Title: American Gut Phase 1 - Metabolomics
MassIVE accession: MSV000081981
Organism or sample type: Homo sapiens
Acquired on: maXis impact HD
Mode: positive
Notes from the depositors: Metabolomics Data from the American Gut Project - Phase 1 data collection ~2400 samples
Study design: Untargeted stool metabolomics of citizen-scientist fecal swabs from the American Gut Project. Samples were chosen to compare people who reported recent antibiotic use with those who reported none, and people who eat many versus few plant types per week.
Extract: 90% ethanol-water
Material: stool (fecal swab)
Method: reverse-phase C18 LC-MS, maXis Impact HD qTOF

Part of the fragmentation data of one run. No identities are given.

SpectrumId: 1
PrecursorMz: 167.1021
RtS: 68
m_z: [79.055, 84.924, 84.957, 120.080, 121.083, 125.978, 138.988, 139.981, 143.999, 148.075, 149.058, 152.955, 162.003]
int: [4, 5, 24, 100, 20, 5, 4, 3, 5, 7, 10, 4, 4]

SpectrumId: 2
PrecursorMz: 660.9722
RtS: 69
m_z: [207.950, 221.040, 381.857, 419.894, 506.811, 558.161, 610.587, 618.190, 622.026, 632.826, 635.020, 641.009]
int: [58, 88, 67, 91, 91, 100, 91, 52, 70, 61, 79, 76]

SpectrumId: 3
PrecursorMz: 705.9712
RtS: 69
m_z: [88.114, 205.959, 265.938, 448.930, 498.003, 517.384, 601.405, 602.021, 622.006, 637.965, 643.917, 644.012, 645.005, 705.982]
int: [9, 7, 7, 7, 6, 7, 8, 23, 6, 9, 7, 100, 18, 89]

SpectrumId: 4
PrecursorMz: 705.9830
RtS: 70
m_z: [177.946, 291.946, 355.952, 393.974, 398.966, 488.010, 540.022, 602.024, 616.960, 622.008, 644.011, 645.033, 666.992, 705.984]
int: [9, 6, 7, 7, 6, 10, 7, 26, 6, 11, 100, 13, 6, 93]

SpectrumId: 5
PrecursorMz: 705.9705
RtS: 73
m_z: [84.959, 394.954, 421.965, 463.966, 535.951, 564.280, 602.022, 605.167, 606.820, 609.788, 644.013, 645.017, 650.439, 660.991]
int: [12, 9, 6, 6, 9, 8, 26, 8, 9, 6, 100, 23, 7, 8]

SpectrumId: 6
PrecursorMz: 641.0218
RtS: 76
m_z: [184.056, 195.929, 243.944, 261.116, 371.970, 407.819, 453.989, 462.925, 519.021, 540.002, 562.009, 602.037, 603.019, 638.973]
int: [28, 31, 32, 26, 31, 28, 28, 29, 42, 68, 45, 100, 34, 26]

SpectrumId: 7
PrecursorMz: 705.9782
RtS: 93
m_z: [210.921, 228.974, 312.992, 321.209, 357.949, 535.965, 582.011, 602.023, 607.568, 644.018, 645.009, 646.011, 685.957, 705.983]
int: [13, 9, 8, 10, 11, 8, 19, 16, 8, 79, 19, 11, 10, 100]

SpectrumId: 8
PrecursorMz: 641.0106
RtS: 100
m_z: [199.969, 212.915, 223.005, 227.942, 246.917, 257.998, 356.725, 476.199, 543.961, 603.026, 604.039, 633.542, 637.992, 641.004]
int: [19, 19, 18, 19, 27, 24, 23, 20, 19, 34, 23, 20, 26, 100]

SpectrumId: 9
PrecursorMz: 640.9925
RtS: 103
m_z: [243.940, 262.026, 308.994, 309.951, 413.966, 430.775, 479.993, 480.792, 517.989, 562.016, 581.280, 602.029, 617.969, 641.001]
int: [31, 26, 27, 35, 34, 31, 35, 25, 30, 38, 49, 83, 27, 100]

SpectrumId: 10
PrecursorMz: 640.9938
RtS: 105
m_z: [248.986, 352.946, 437.984, 445.859, 470.797, 526.997, 538.011, 555.756, 568.241, 601.626, 602.026, 604.176, 610.901, 641.003]
int: [23, 22, 19, 24, 22, 27, 23, 21, 25, 16, 35, 17, 16, 100]

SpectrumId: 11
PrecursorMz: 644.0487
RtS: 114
m_z: [149.947, 168.000, 212.050, 246.922, 252.906, 308.953, 335.153, 545.081, 582.018, 602.020, 640.954, 641.009, 641.496, 642.087]
int: [27, 24, 33, 48, 28, 27, 25, 23, 43, 23, 29, 100, 74, 26]

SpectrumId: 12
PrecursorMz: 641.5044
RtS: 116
m_z: [166.956, 203.062, 289.029, 291.937, 471.843, 521.407, 524.768, 537.848, 540.008, 562.015, 597.947, 599.157, 601.959, 602.017]
int: [30, 24, 25, 36, 25, 25, 36, 33, 32, 26, 29, 26, 25, 100]

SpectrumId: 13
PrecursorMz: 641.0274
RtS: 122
m_z: [207.966, 230.931, 247.932, 260.080, 269.976, 368.061, 387.236, 465.941, 521.107, 524.016, 559.045, 602.021, 605.389, 617.949]
int: [14, 26, 14, 21, 18, 20, 21, 17, 24, 16, 21, 100, 17, 16]

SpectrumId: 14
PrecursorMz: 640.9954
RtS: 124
m_z: [187.955, 234.009, 243.203, 297.019, 414.955, 473.542, 539.013, 542.002, 579.413, 582.024, 583.029, 596.760, 602.026, 641.003]
int: [9, 11, 11, 12, 10, 11, 16, 13, 13, 23, 10, 10, 39, 100]

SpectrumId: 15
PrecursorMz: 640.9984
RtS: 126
m_z: [216.096, 290.932, 328.007, 388.161, 431.147, 458.786, 547.987, 574.078, 582.010, 601.972, 602.023, 604.031, 604.192, 641.007]
int: [15, 15, 13, 15, 19, 12, 18, 14, 19, 12, 22, 13, 16, 100]

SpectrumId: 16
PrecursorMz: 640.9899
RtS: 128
m_z: [210.922, 221.938, 237.992, 264.087, 265.944, 268.969, 276.989, 330.943, 455.971, 524.228, 564.178, 570.219, 602.013, 603.025]
int: [56, 48, 54, 56, 73, 48, 50, 71, 96, 62, 100, 63, 63, 81]

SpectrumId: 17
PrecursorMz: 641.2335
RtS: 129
m_z: [127.011, 188.095, 212.910, 233.099, 295.082, 356.137, 466.758, 501.981, 564.426, 570.071, 588.176, 602.022, 602.967, 622.026]
int: [39, 42, 35, 35, 38, 62, 36, 38, 45, 42, 50, 100, 38, 59]

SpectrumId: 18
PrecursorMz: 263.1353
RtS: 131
m_z: [97.068, 105.043, 121.009, 133.098, 155.972, 186.993, 199.111, 203.070, 205.097, 219.111, 236.999, 261.133, 263.136]
int: [5, 6, 7, 12, 6, 4, 5, 5, 8, 5, 4, 100, 66]

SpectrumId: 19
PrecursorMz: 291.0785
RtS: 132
m_z: [115.010, 156.982, 176.057, 191.005, 196.107, 205.034, 220.106, 221.074, 228.200, 231.080, 252.949, 265.087, 289.088, 291.080]
int: [6, 4, 4, 4, 4, 4, 5, 6, 5, 19, 6, 6, 100, 44]

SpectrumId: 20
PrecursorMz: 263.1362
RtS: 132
m_z: [141.052, 234.856, 261.131, 263.136]
int: [3, 2, 100, 32]

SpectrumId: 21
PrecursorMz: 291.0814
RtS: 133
m_z: [140.068, 231.084, 232.089, 251.075, 252.061, 263.086, 268.949, 289.089, 291.084]
int: [3, 8, 3, 3, 2, 4, 2, 100, 25]

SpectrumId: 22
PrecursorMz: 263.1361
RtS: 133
m_z: [179.001, 182.065, 199.969, 229.148, 260.790, 261.131, 263.136]
int: [3, 3, 4, 2, 3, 100, 50]

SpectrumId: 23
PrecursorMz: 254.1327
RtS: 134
m_z: [89.058, 103.037, 119.072, 121.085, 131.070, 132.073, 133.085, 147.070, 151.096, 163.096, 177.112, 207.123, 239.149, 254.130]
int: [70, 83, 10, 38, 14, 6, 80, 14, 7, 7, 14, 30, 100, 7]

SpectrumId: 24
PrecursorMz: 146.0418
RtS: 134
m_z: [100.032, 116.049, 117.104, 120.025, 124.021, 126.043, 142.038, 146.043]
int: [21, 14, 18, 20, 18, 47, 20, 100]

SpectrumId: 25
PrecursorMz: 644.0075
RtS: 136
m_z: [168.014, 457.108, 477.999, 507.671, 544.022, 559.618, 582.008, 601.986, 602.039, 622.011, 641.007, 641.507, 641.999, 644.012]
int: [5, 5, 6, 5, 5, 5, 5, 6, 9, 5, 33, 11, 14, 100]

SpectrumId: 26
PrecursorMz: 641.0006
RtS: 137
m_z: [205.119, 272.940, 277.985, 286.932, 286.961, 328.912, 426.145, 535.535, 540.018, 551.500, 558.766, 570.543, 602.023, 641.003]
int: [17, 14, 14, 13, 17, 16, 16, 14, 15, 15, 15, 14, 37, 100]

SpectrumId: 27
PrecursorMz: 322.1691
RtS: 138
m_z: [109.100, 124.988, 163.074, 164.071, 183.059, 212.908, 218.036, 251.132, 254.887, 263.072, 286.124, 293.035, 303.137, 320.112]
int: [11, 10, 16, 16, 10, 10, 9, 15, 9, 14, 15, 9, 100, 11]

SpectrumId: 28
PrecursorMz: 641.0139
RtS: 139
m_z: [133.052, 254.923, 295.130, 318.995, 334.950, 371.970, 397.954, 474.988, 525.237, 528.218, 567.292, 582.012, 602.007, 602.994]
int: [35, 35, 51, 39, 32, 39, 31, 45, 57, 32, 31, 31, 100, 32]

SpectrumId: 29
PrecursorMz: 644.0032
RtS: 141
m_z: [203.092, 265.955, 269.933, 347.678, 407.133, 440.156, 449.847, 480.080, 518.020, 579.067, 602.022, 641.003, 641.496, 644.006]
int: [4, 5, 4, 3, 5, 4, 4, 5, 4, 4, 9, 30, 18, 100]

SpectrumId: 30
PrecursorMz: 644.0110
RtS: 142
m_z: [267.054, 317.083, 330.937, 393.970, 420.969, 455.990, 487.965, 494.184, 497.038, 502.484, 582.024, 602.020, 641.001, 644.006]
int: [10, 14, 9, 9, 11, 11, 9, 10, 10, 9, 14, 41, 49, 100]

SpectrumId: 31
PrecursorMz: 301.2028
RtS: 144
m_z: [89.060, 90.063, 133.085, 177.112, 195.122, 283.175, 284.178, 285.188]
int: [30, 3, 32, 11, 5, 100, 18, 3]

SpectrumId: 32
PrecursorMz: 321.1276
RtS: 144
m_z: [98.058, 160.038, 161.065, 203.092, 239.290, 242.074, 261.129, 263.097, 274.044, 275.116, 276.023, 319.137, 319.226, 321.131]
int: [2, 2, 3, 3, 3, 2, 7, 2, 3, 2, 2, 100, 4, 28]

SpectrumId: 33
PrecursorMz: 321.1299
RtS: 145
m_z: [261.132, 319.089, 319.136, 321.131]
int: [5, 2, 100, 16]

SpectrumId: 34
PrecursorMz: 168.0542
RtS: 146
m_z: [84.960, 113.033, 126.045, 135.053, 139.053, 139.078, 143.996, 145.016, 146.040, 147.038, 148.058, 150.990, 155.045, 168.054]
int: [17, 5, 6, 3, 5, 2, 3, 3, 3, 4, 11, 3, 5, 100]

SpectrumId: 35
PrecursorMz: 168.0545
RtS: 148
m_z: [84.958, 105.960, 117.036, 126.044, 139.053, 139.984, 143.001, 143.998, 148.055, 165.077, 168.056]
int: [10, 6, 11, 8, 25, 8, 6, 4, 11, 7, 100]

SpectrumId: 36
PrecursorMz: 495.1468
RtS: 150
m_z: [156.030, 229.092, 231.122, 239.084, 290.010, 296.120, 347.092, 375.195, 376.196, 390.087, 417.004, 435.117, 493.110, 495.146]
int: [4, 4, 3, 6, 4, 3, 3, 13, 5, 4, 4, 4, 3, 100]

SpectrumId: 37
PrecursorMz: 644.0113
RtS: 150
m_z: [127.006, 144.034, 248.954, 264.051, 311.999, 360.048, 430.930, 538.023, 602.018, 603.037, 629.765, 640.985, 641.493, 644.011]
int: [9, 8, 9, 9, 9, 8, 8, 8, 30, 12, 8, 24, 14, 100]

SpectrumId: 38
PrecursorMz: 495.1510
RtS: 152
m_z: [133.024, 187.089, 195.054, 199.095, 269.039, 331.943, 359.965, 369.997, 375.201, 376.207, 417.100, 441.790, 475.795, 495.152]
int: [6, 4, 5, 5, 5, 5, 8, 6, 8, 8, 5, 5, 7, 100]

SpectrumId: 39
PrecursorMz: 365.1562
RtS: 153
m_z: [168.065, 182.085, 207.056, 221.117, 319.132, 363.161, 365.158]
int: [2, 5, 2, 2, 2, 100, 53]

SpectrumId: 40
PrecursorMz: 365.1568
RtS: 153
m_z: [275.109, 305.157, 306.155, 319.219, 363.162, 365.156]
int: [2, 7, 2, 2, 74, 100]

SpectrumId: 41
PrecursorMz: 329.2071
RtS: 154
m_z: [87.044, 89.059, 90.063, 107.069, 133.085, 134.089, 177.112, 178.116, 221.138, 239.147, 283.177, 284.181, 327.201, 329.210]
int: [2, 90, 8, 4, 100, 10, 44, 6, 9, 8, 7, 2, 85, 3]

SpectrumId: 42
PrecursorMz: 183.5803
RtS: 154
m_z: [119.000, 125.037, 126.044, 139.051, 141.050, 141.958, 145.020, 148.057, 159.971, 161.065, 162.077, 163.028, 163.059, 181.032]
int: [6, 4, 20, 25, 4, 8, 8, 12, 6, 100, 11, 18, 5, 8]

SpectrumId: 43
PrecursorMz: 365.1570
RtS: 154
m_z: [305.156, 363.162, 365.159]
int: [9, 100, 17]

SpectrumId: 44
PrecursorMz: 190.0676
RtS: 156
m_z: [126.042, 129.086, 134.986, 136.069, 139.051, 148.057, 151.068, 155.981, 157.049, 161.063, 165.039, 168.052, 187.117, 190.068]
int: [5, 5, 7, 4, 11, 7, 3, 4, 4, 20, 5, 4, 4, 100]

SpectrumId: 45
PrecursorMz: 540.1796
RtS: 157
m_z: [89.059, 138.089, 151.097, 239.080, 255.057, 345.141, 398.118, 419.223, 439.238, 440.272, 443.057, 510.796, 513.748, 540.176]
int: [8, 7, 9, 14, 7, 7, 7, 47, 7, 11, 9, 8, 10, 100]

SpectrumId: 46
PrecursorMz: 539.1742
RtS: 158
m_z: [232.998, 240.108, 259.115, 262.076, 299.077, 301.077, 303.124, 392.925, 419.224, 437.233, 439.144, 514.889, 525.235, 539.175]
int: [3, 3, 3, 3, 3, 4, 4, 4, 11, 5, 3, 3, 3, 100]

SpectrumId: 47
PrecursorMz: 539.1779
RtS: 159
m_z: [117.067, 175.022, 189.099, 202.099, 244.080, 283.043, 366.114, 375.823, 419.224, 425.137, 505.292, 523.253, 537.173, 539.176]
int: [9, 8, 9, 8, 8, 9, 9, 9, 9, 8, 9, 16, 12, 100]

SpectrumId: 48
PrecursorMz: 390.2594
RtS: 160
m_z: [89.059, 133.086, 134.090, 177.112, 178.116, 221.138, 283.177, 327.201, 371.228, 372.232, 373.232, 388.255]
int: [43, 41, 3, 21, 3, 5, 3, 3, 100, 24, 5, 17]

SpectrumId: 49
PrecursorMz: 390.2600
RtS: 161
m_z: [89.059, 90.063, 133.086, 134.088, 177.112, 178.113, 205.092, 221.137, 283.175, 327.201, 371.227, 372.231, 373.232, 388.254]
int: [32, 2, 35, 2, 17, 3, 3, 5, 3, 3, 100, 23, 5, 17]

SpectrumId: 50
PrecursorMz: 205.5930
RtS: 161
m_z: [124.993, 126.046, 139.052, 145.015, 148.056, 160.053, 161.008, 161.065, 162.049, 163.025, 164.023, 181.038, 183.078, 189.044]
int: [6, 12, 38, 7, 10, 5, 6, 79, 7, 32, 5, 5, 100, 6]

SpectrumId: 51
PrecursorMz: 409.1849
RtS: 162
m_z: [349.184, 350.187, 407.189, 409.185]
int: [11, 2, 100, 13]

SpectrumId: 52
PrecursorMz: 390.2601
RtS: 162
m_z: [89.059, 133.086, 134.089, 177.112, 221.138, 283.175, 327.200, 371.228, 372.232, 373.235, 388.254]
int: [36, 42, 4, 19, 4, 3, 4, 100, 23, 5, 17]

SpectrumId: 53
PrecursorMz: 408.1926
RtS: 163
m_z: [349.183, 350.185, 408.192]
int: [53, 10, 100]

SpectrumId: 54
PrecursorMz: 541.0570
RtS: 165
m_z: [108.045, 156.012, 157.012, 158.005, 271.032, 272.036, 273.027]
int: [2, 43, 3, 2, 100, 12, 8]

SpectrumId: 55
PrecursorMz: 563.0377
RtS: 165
m_z: [293.013, 294.013, 295.014, 311.023, 328.981, 474.501, 549.269]
int: [100, 13, 14, 8, 2, 2, 2]

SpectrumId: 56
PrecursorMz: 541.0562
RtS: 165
m_z: [156.011, 269.874, 271.032, 271.999, 272.032, 273.025, 539.202, 539.220]
int: [55, 2, 100, 2, 9, 13, 3, 3]

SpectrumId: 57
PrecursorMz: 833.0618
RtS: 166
m_z: [293.014, 294.018, 295.015, 311.029, 312.028, 431.839, 525.272, 562.898, 563.043, 564.057, 565.053, 566.038, 649.992, 773.096]
int: [100, 12, 10, 2, 3, 2, 2, 3, 19, 3, 4, 2, 2, 2]

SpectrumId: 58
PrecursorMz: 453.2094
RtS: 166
m_z: [98.072, 119.011, 120.086, 209.039, 227.927, 255.112, 266.095, 281.101, 319.131, 407.175, 423.184, 451.213, 451.297, 453.210]
int: [1, 1, 2, 1, 1, 1, 1, 1, 2, 1, 1, 38, 1, 100]

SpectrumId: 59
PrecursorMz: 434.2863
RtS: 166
m_z: [89.059, 133.085, 134.090, 177.112, 221.138, 265.164, 327.200, 371.229, 415.254, 416.258, 417.259, 432.280, 434.288]
int: [36, 39, 3, 18, 7, 3, 3, 4, 100, 22, 4, 34, 2]

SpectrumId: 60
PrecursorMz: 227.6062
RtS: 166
m_z: [126.044, 139.053, 145.021, 147.046, 161.067, 163.030, 181.037, 183.079, 186.950, 189.045, 196.086, 205.090, 207.055, 225.068]
int: [15, 15, 12, 10, 56, 34, 17, 60, 10, 39, 16, 100, 51, 22]

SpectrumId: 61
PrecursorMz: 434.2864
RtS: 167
m_z: [89.059, 133.086, 134.089, 177.112, 178.116, 221.138, 227.105, 265.164, 327.201, 371.229, 415.254, 416.257, 417.261, 432.281]
int: [36, 41, 4, 20, 2, 7, 4, 3, 3, 3, 100, 23, 5, 32]

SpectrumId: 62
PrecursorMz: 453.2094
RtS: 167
m_z: [393.210, 451.121, 451.214, 453.210]
int: [8, 2, 66, 100]

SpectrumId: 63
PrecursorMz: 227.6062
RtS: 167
m_z: [126.045, 139.050, 145.016, 161.065, 163.028, 174.069, 181.038, 183.079, 189.046, 196.085, 205.040, 205.092, 207.056, 225.066]
int: [22, 19, 30, 65, 26, 13, 12, 70, 26, 19, 9, 100, 66, 18]

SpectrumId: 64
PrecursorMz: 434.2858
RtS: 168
m_z: [89.059, 133.086, 134.089, 177.112, 221.139, 227.105, 265.165, 309.190, 327.200, 371.229, 415.254, 416.257, 417.260, 432.280]
int: [32, 39, 2, 21, 6, 3, 3, 2, 3, 3, 100, 21, 7, 30]

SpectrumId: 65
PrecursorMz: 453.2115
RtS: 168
m_z: [393.210, 394.216, 451.215, 453.214]
int: [12, 2, 100, 11]

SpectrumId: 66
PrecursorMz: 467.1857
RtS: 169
m_z: [349.182, 407.189, 408.193, 465.195, 467.191]
int: [6, 19, 4, 100, 14]

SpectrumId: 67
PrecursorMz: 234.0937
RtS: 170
m_z: [118.996, 131.972, 137.010, 139.052, 151.027, 159.081, 161.061, 163.025, 168.929, 183.077, 194.149, 205.059, 217.072, 234.094]
int: [8, 9, 8, 18, 7, 7, 10, 11, 7, 16, 9, 9, 7, 100]

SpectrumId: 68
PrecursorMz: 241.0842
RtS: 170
m_z: [121.099, 137.038, 139.053, 140.030, 146.039, 154.081, 168.056, 174.070, 177.040, 181.061, 183.077, 189.054, 203.076, 241.083]
int: [20, 11, 14, 11, 10, 12, 21, 16, 12, 13, 28, 12, 27, 100]

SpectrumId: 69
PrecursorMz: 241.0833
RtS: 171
m_z: [103.036, 111.021, 118.999, 139.052, 161.066, 168.057, 181.061, 183.075, 190.064, 215.027, 218.046, 223.130, 233.072, 241.083]
int: [8, 8, 7, 9, 7, 32, 9, 8, 13, 11, 8, 13, 14, 100]

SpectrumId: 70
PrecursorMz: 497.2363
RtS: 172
m_z: [79.055, 187.026, 220.102, 226.830, 249.117, 262.944, 364.077, 389.176, 400.089, 446.062, 453.204, 493.003, 495.240, 497.236]
int: [1, 1, 1, 2, 2, 2, 2, 2, 2, 3, 2, 2, 51, 100]

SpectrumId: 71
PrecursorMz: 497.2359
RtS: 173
m_z: [133.087, 133.966, 198.097, 213.040, 215.078, 319.135, 345.775, 396.186, 399.176, 442.324, 451.201, 458.246, 495.240, 497.236]
int: [1, 1, 1, 1, 1, 1, 1, 1, 1, 1, 1, 1, 32, 100]

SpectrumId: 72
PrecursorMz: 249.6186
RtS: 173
m_z: [139.049, 145.017, 148.060, 161.065, 163.028, 174.073, 183.077, 189.043, 196.086, 205.090, 207.055, 227.105, 228.105, 233.068]
int: [9, 22, 11, 51, 34, 8, 22, 14, 9, 45, 36, 100, 18, 48]

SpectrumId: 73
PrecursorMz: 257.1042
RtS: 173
m_z: [116.962, 138.033, 147.039, 160.047, 160.989, 176.986, 178.998, 182.058, 204.070, 205.085, 222.012, 235.093, 249.041, 257.105]
int: [18, 36, 62, 28, 16, 17, 18, 48, 45, 16, 13, 19, 14, 100]

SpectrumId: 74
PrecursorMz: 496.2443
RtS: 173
m_z: [437.236, 438.237, 439.234, 496.246]
int: [43, 8, 3, 100]

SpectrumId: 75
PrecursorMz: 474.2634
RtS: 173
m_z: [87.044, 89.059, 103.039, 131.070, 133.086, 177.112, 221.140, 265.164, 309.192, 371.227, 415.255, 459.280, 460.283]
int: [3, 36, 5, 2, 43, 20, 7, 3, 2, 2, 3, 100, 13]

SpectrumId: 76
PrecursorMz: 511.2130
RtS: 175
m_z: [297.163, 393.211, 451.212, 452.218, 509.129, 509.223, 511.213]
int: [2, 5, 15, 6, 2, 100, 56]

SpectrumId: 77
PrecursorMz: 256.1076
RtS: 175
m_z: [103.015, 136.101, 139.051, 146.043, 156.029, 158.025, 161.064, 195.061, 195.090, 201.928, 205.088, 221.072, 251.074, 256.107]
int: [10, 10, 12, 11, 12, 10, 19, 11, 9, 9, 11, 11, 10, 100]

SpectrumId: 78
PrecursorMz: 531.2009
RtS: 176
m_z: [131.064, 193.045, 199.050, 219.088, 223.137, 229.130, 340.094, 415.246, 429.026, 458.879, 473.196, 474.190, 480.686, 531.202]
int: [8, 10, 10, 7, 7, 8, 10, 9, 11, 10, 30, 7, 11, 100]

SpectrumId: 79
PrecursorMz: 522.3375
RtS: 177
m_z: [87.043, 89.059, 133.086, 134.090, 177.112, 221.137, 265.165, 309.190, 459.281, 503.306, 504.310, 505.311, 520.333, 522.338]
int: [3, 37, 44, 3, 22, 6, 4, 4, 3, 100, 21, 5, 88, 4]

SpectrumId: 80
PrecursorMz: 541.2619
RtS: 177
m_z: [124.013, 133.106, 149.058, 249.125, 281.101, 310.990, 318.134, 360.152, 438.132, 441.128, 459.264, 496.150, 539.268, 541.260]
int: [1, 1, 1, 1, 1, 1, 1, 1, 1, 1, 1, 1, 21, 100]

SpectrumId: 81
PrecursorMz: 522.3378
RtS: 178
m_z: [87.044, 89.059, 133.086, 134.089, 177.112, 221.138, 265.165, 271.130, 459.279, 503.306, 504.310, 505.313, 520.333, 522.338]
int: [3, 39, 42, 3, 22, 8, 5, 3, 3, 100, 22, 6, 85, 6]

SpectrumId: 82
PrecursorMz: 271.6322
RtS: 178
m_z: [89.060, 145.018, 161.069, 163.030, 183.078, 189.044, 196.085, 205.092, 207.054, 227.105, 233.070, 249.118, 250.119, 251.080]
int: [9, 17, 16, 21, 19, 22, 10, 9, 27, 24, 41, 100, 8, 46]

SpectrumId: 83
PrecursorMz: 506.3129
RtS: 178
m_z: [87.044, 89.059, 90.062, 131.070, 133.085, 134.089, 177.112, 178.115, 221.139, 265.165, 309.191, 459.281, 503.306, 504.309]
int: [5, 94, 6, 4, 100, 10, 55, 9, 16, 7, 5, 6, 64, 34]

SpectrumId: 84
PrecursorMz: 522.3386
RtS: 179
m_z: [87.044, 89.059, 133.086, 177.112, 221.138, 265.165, 309.192, 415.255, 459.281, 503.307, 504.311, 505.312, 520.333, 522.339]
int: [3, 38, 45, 22, 7, 4, 2, 3, 3, 100, 22, 5, 90, 5]

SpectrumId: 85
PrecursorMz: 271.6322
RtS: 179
m_z: [145.016, 161.065, 163.028, 181.039, 183.078, 189.043, 196.084, 205.092, 207.053, 227.104, 233.070, 234.077, 249.117, 251.081]
int: [16, 20, 20, 10, 12, 20, 18, 16, 42, 40, 25, 10, 100, 27]

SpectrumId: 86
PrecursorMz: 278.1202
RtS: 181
m_z: [124.054, 132.967, 155.046, 161.064, 168.051, 183.079, 188.043, 205.097, 207.055, 232.876, 249.117, 250.126, 251.016, 278.118]
int: [9, 11, 11, 31, 15, 12, 9, 9, 10, 15, 16, 9, 18, 100]

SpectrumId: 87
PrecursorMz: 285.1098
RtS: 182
m_z: [108.045, 130.015, 139.054, 147.038, 152.060, 156.013, 159.048, 203.074, 205.090, 234.095, 262.103, 263.136, 265.150, 285.112]
int: [22, 16, 11, 11, 17, 100, 13, 30, 32, 26, 23, 15, 11, 94]

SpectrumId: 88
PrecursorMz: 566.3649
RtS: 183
m_z: [87.044, 89.059, 133.086, 134.089, 177.112, 221.138, 265.163, 547.332, 548.335, 549.336, 564.359, 566.364]
int: [3, 34, 32, 2, 14, 5, 2, 68, 17, 4, 100, 6]

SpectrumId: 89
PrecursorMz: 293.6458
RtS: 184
m_z: [145.015, 161.064, 163.028, 174.071, 181.037, 189.042, 196.083, 207.055, 227.103, 233.071, 249.117, 251.079, 271.130, 277.096]
int: [19, 21, 30, 13, 15, 20, 20, 39, 13, 46, 21, 61, 100, 36]

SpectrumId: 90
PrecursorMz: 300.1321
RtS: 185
m_z: [133.033, 141.034, 146.042, 147.064, 152.062, 163.032, 196.084, 204.071, 207.054, 227.099, 249.118, 250.129, 251.078, 300.134]
int: [7, 8, 11, 10, 13, 7, 8, 11, 9, 13, 15, 8, 12, 100]

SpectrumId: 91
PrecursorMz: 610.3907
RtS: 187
m_z: [87.043, 89.059, 133.086, 134.089, 177.112, 221.139, 591.358, 592.362, 593.367, 608.385, 610.389]
int: [3, 29, 31, 2, 12, 4, 40, 12, 3, 100, 7]
